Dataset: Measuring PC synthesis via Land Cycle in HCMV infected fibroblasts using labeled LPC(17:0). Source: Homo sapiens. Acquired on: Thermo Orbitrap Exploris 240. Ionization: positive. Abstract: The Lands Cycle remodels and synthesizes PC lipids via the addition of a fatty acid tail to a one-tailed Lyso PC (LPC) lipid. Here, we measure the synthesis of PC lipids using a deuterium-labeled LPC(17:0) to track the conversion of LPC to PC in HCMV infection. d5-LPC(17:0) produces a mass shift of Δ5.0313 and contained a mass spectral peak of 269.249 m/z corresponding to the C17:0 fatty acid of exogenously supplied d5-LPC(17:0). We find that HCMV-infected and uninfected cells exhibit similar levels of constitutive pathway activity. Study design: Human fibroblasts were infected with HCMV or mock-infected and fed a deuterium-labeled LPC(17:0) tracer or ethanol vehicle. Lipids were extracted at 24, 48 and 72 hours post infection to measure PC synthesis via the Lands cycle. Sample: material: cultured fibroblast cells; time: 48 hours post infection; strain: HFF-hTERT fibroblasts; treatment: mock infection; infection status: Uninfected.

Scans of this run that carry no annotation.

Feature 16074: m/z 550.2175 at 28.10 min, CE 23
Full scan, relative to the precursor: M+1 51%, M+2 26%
60.5114 | 67
74.1547 | 81
76.5282 | 81
79.4583 | 70
88.7021 | 77
99.2830 | 71
103.1518 | 79
108.6311 | 73
115.5261 | 74
245.1580 | 80
250.2153 | 83
341.5126 | 82
407.5266 | 100
422.2322 | 88

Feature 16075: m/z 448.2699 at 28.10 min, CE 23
76.0662 | 82
109.1027 | 96
110.0435 | 85
190.0807 | 85
277.8296 | 92
355.0533 | 97
377.3375 | 100

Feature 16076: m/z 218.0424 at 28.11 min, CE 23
177.9333 | 18
196.0698 | 18
211.9769 | 17
218.0424 | 100

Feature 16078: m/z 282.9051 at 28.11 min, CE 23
56.0227 | 91
182.1000 | 98
205.8913 | 89
252.9230 | 100

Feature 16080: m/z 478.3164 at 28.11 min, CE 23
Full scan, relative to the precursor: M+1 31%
52.2034 | 98
52.3726 | 90
70.4405 | 89
82.2374 | 81
125.6329 | 95
126.9351 | 83
145.7081 | 100
247.3932 | 87
251.1726 | 97
274.0819 | 84
291.5670 | 91

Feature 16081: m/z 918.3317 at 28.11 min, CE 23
216.1315 | 73
223.7688 | 76
228.7472 | 68
281.8163 | 82
325.1136 | 100
328.6841 | 71
350.9454 | 81
414.9636 | 68
467.9982 | 71
746.9121 | 74

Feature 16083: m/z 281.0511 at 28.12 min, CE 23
58.9620 | 18
73.0814 | 18
106.9532 | 21
203.0854 | 100
223.9507 | 20
281.0510 | 39

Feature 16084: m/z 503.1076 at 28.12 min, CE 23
149.0451 | 22
167.0555 | 29
167.8050 | 23
239.0942 | 25
281.0521 | 39
299.0614 | 100
334.7696 | 22
415.0374 | 57

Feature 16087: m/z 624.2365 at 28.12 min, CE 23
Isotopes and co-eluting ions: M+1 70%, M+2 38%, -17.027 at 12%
96.0411 | 60
108.1258 | 60
195.1075 | 70
239.0943 | 100
248.8931 | 64
253.1830 | 58
263.7654 | 54
469.0892 | 70

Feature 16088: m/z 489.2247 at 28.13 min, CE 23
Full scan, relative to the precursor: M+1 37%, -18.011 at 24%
98.0724 | 7
216.0468 | 7
228.0502 | 7
231.1614 | 7
248.8362 | 7
400.9854 | 7
418.9968 | 7
433.2501 | 11
489.2255 | 100

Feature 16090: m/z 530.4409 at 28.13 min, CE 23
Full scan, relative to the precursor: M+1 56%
244.8780 | 96
249.9967 | 89
296.7539 | 95
398.0864 | 100

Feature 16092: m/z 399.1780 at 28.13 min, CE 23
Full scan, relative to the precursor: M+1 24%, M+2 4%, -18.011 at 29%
67.5626 | 2
70.4157 | 2
86.7296 | 2
87.6507 | 2
93.4361 | 2
94.2562 | 2
133.5746 | 2
150.6636 | 2
168.8830 | 2
399.1777 | 100

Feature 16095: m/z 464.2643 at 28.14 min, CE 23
58.0542 | 73
61.5592 | 94
75.4845 | 73
85.2626 | 77
87.6364 | 79
168.6766 | 91
178.1797 | 73
239.6752 | 85
262.6732 | 75
298.5049 | 85
329.6634 | 81
404.5534 | 100

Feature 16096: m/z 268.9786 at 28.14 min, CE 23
67.8291 | 100
69.0529 | 97
78.2469 | 87
102.5437 | 95
103.4385 | 94
145.3638 | 80
214.9767 | 86

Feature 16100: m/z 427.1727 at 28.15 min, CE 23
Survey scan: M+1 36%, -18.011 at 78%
85.8871 | 24
185.8804 | 17
226.8689 | 16
255.9623 | 17
359.9510 | 15
404.6982 | 16
415.9465 | 15
427.1728 | 100

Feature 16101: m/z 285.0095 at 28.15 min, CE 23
66.0747 | 100
68.0137 | 98
119.1586 | 92
185.1291 | 86
197.1499 | 87
230.1620 | 96

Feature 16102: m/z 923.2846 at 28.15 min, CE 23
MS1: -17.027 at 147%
306.9270 | 15
498.7853 | 14
692.6896 | 12
817.6215 | 12
910.0181 | 16
923.2833 | 100

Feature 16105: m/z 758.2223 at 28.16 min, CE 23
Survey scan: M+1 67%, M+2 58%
80.9477 | 4
149.0450 | 11
167.0557 | 8
221.0847 | 13
225.0431 | 12
239.0953 | 20
261.2632 | 4
281.0508 | 32
299.0616 | 100
313.1154 | 5
341.0194 | 11
355.0702 | 46
359.0288 | 23
415.0356 | 38
429.0887 | 56
474.9998 | 5
503.1068 | 53
507.2294 | 4
527.9125 | 5
758.2243 | 5

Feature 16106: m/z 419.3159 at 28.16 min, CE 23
53.9453 | 100
79.1119 | 91
306.3089 | 87
388.0415 | 92

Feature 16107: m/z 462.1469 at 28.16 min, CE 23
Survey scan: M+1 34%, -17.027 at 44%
158.9785 | 70
160.9206 | 75
179.1246 | 63
197.1099 | 100
318.9488 | 67

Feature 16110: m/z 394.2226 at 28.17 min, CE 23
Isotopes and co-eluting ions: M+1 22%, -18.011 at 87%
50.9413 | 94
151.0134 | 90
164.2076 | 89
214.1699 | 100
228.9364 | 100

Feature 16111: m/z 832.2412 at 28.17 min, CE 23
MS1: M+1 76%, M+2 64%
88.9782 | 7
138.8547 | 7
213.8220 | 7
221.0846 | 14
225.0419 | 7
239.0946 | 16
281.0515 | 11
299.0623 | 25
355.0698 | 100
415.0379 | 16
429.0874 | 11
462.5409 | 7
502.0457 | 7
503.1074 | 13
575.2838 | 7

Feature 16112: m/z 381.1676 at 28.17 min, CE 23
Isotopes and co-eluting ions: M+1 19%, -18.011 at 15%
214.8921 | 6
256.9386 | 5
297.0491 | 6
381.1668 | 100

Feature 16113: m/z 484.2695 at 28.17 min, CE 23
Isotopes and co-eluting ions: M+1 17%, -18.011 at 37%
123.0916 | 67
140.9195 | 77
140.9276 | 74
170.1434 | 75
484.2760 | 100

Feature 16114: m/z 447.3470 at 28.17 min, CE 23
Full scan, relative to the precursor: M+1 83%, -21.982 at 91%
59.7764 | 79
67.3341 | 93
70.2682 | 96
101.3502 | 100
140.3509 | 90
170.0835 | 78

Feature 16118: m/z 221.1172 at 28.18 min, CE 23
52.7422 | 10
66.2257 | 9
79.4172 | 8
80.7802 | 10
90.9767 | 37
101.4434 | 10
128.9085 | 8
172.3051 | 9
221.1171 | 100

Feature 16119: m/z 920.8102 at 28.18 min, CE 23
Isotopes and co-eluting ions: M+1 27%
225.8742 | 87
259.8100 | 96
316.9039 | 88
622.1210 | 89
723.2904 | 100
847.2517 | 87
847.3617 | 96

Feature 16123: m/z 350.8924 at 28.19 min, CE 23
73.0051 | 78
139.1009 | 79
172.1111 | 76
282.9067 | 100

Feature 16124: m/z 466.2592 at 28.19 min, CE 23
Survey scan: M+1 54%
123.8335 | 90
182.8971 | 100
238.1843 | 82
244.2533 | 93
254.1974 | 90
296.8363 | 86
332.0547 | 83
422.9478 | 99
443.7984 | 91

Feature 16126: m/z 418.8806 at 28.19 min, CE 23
63.0349 | 99
110.9944 | 90
121.9153 | 84
137.8989 | 84
161.9175 | 80
244.9851 | 87
248.1658 | 88
282.3450 | 100
302.2716 | 84

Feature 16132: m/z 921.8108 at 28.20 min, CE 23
236.4201 | 100
781.1059 | 95
849.3947 | 98

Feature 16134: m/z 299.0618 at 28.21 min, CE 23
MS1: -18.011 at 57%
50.0044 | 71
50.0321 | 50
284.7530 | 63
299.0617 | 100

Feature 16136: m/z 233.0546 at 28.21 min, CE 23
54.0478 | 8
60.9924 | 10
98.9555 | 9
105.9945 | 9
123.1113 | 8
154.0907 | 10
233.0544 | 100

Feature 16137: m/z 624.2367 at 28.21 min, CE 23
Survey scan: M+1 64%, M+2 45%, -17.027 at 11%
84.8734 | 92
126.9711 | 92
177.1971 | 96
363.3310 | 95
402.9540 | 94
466.7004 | 91
611.9271 | 100

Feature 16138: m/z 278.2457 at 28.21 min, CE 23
57.3887 | 90
58.8478 | 95
59.2686 | 84
103.8099 | 98
130.6016 | 86
154.1755 | 94
180.3796 | 100
227.7823 | 93
233.2971 | 97

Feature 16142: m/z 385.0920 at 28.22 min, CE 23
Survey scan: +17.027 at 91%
262.7218 | 16
338.3405 | 15
385.0922 | 100

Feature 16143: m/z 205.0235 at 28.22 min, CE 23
88.9780 | 10
160.9545 | 10
205.0228 | 100

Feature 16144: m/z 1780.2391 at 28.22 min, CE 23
152.4771 | 74
189.9892 | 75
236.5666 | 75
609.0503 | 94
914.8728 | 88
1717.5302 | 100

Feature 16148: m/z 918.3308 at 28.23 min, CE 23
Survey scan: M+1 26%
223.7885 | 72
284.6880 | 89
532.7574 | 93
585.5896 | 100
830.3541 | 94

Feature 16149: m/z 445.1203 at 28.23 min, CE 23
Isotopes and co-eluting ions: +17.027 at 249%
85.9286 | 48
97.9636 | 45
359.0276 | 100
419.7286 | 45
437.2874 | 49

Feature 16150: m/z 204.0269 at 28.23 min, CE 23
58.0556 | 12
116.0777 | 11
184.8372 | 11
204.0272 | 100

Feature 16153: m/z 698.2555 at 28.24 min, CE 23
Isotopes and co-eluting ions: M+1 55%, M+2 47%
80.9478 | 62
94.8698 | 47
141.1595 | 45
221.0842 | 98
239.0954 | 80
295.1026 | 71
369.1212 | 100
528.7160 | 56
598.3458 | 56

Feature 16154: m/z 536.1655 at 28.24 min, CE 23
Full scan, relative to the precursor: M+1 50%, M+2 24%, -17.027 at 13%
72.9634 | 24
79.0340 | 25
80.9450 | 25
149.0452 | 27
167.1768 | 24
245.8206 | 25
281.0504 | 31
299.0622 | 100
387.2639 | 30
415.0375 | 65
420.3709 | 27
452.2605 | 28
503.1093 | 52

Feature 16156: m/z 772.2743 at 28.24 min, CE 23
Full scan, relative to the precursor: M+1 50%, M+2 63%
136.8531 | 63
157.1075 | 78
221.0848 | 97
254.8903 | 81
295.1037 | 100
338.2149 | 77
373.0695 | 72
680.8261 | 86
685.0359 | 78

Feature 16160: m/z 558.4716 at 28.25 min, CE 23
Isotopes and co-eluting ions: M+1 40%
74.0008 | 92
116.0030 | 84
161.1778 | 86
246.9595 | 100
443.2614 | 90

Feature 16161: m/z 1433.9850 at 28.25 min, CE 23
172.4407 | 92
216.1880 | 88
347.8765 | 100
383.9798 | 100

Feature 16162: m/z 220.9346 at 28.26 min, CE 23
90.9767 | 100
160.0925 | 30

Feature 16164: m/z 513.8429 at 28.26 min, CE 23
137.9410 | 90
197.9156 | 79
260.1262 | 82
295.9550 | 78
347.3593 | 100
388.3028 | 76

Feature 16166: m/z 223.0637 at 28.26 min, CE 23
50.3225 | 16
51.5496 | 16
61.8026 | 17
86.6980 | 17
88.4568 | 16
100.6164 | 17
100.6810 | 18
103.2784 | 17
149.3869 | 15
204.5342 | 16
223.0637 | 100

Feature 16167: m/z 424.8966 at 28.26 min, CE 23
58.9414 | 88
99.0713 | 86
102.9136 | 94
105.0997 | 91
189.8976 | 96
257.0497 | 100
317.1026 | 94
356.2994 | 97

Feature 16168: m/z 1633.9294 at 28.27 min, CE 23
150.8040 | 91
178.9622 | 81
280.7070 | 85
313.6042 | 75
433.6284 | 90
1033.7207 | 84
1424.1550 | 100

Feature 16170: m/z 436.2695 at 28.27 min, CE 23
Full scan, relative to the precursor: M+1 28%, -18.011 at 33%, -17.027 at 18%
159.9701 | 99
165.8018 | 86
285.2901 | 94
314.8374 | 92
320.0495 | 95
336.8067 | 100

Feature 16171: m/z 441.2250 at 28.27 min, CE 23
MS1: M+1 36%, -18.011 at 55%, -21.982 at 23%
67.0978 | 5
103.9314 | 6
108.8522 | 4
108.8893 | 5
118.9764 | 5
132.0424 | 5
222.9969 | 5
234.8376 | 4
266.7402 | 5
376.2081 | 5
395.0337 | 6
410.1400 | 5
441.2242 | 100

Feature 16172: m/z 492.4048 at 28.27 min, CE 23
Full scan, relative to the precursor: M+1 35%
53.7588 | 86
54.3270 | 85
186.8231 | 100
211.2675 | 94

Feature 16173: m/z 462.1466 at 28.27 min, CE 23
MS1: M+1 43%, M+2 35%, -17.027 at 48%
53.0224 | 88
53.0491 | 81
133.1785 | 91
138.0594 | 81
269.9302 | 87
275.3065 | 83
324.3903 | 85
449.6567 | 100

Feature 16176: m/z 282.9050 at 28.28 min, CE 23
52.2513 | 90
73.4925 | 89
89.0084 | 84
102.2788 | 91
148.9278 | 95
153.4080 | 89
158.6491 | 100
182.5518 | 97

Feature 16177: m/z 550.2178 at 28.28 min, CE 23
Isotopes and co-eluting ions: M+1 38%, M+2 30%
67.0352 | 61
67.0705 | 66
90.9212 | 66
160.8539 | 64
195.8848 | 72
202.0655 | 100
213.2075 | 65
234.7883 | 59
279.8193 | 60
366.7029 | 60
539.6804 | 67

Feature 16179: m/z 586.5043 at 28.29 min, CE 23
152.9154 | 92
268.2375 | 96
269.8241 | 100
290.2946 | 93
421.1948 | 82
467.4038 | 95

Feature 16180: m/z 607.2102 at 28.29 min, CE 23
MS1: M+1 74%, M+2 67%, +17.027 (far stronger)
72.1002 | 71
88.9782 | 86
101.0384 | 84
117.9148 | 95
122.8557 | 73
146.9818 | 74
164.9212 | 69
211.2685 | 100
231.1651 | 86
250.2101 | 80
416.7523 | 92
419.9452 | 83
461.2777 | 82
491.7942 | 96
498.6590 | 89
552.4579 | 78
594.3738 | 90

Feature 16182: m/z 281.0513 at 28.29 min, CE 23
56.7080 | 67
57.4058 | 76
72.4823 | 73
78.0769 | 75
82.3090 | 66
89.1516 | 69
105.0857 | 81
180.5036 | 76
281.0527 | 100

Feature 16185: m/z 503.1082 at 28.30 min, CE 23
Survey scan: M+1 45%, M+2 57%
149.0448 | 35
168.1148 | 32
177.7809 | 33
281.0530 | 51
299.0624 | 95
299.3633 | 39
410.1787 | 32
415.0373 | 100
465.2799 | 39

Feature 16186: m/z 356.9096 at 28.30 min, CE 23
53.9441 | 85
285.0085 | 100
325.3431 | 88

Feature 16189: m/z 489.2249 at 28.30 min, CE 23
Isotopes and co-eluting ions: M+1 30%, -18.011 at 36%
88.9928 | 9
380.1465 | 8
400.9841 | 11
489.2259 | 100
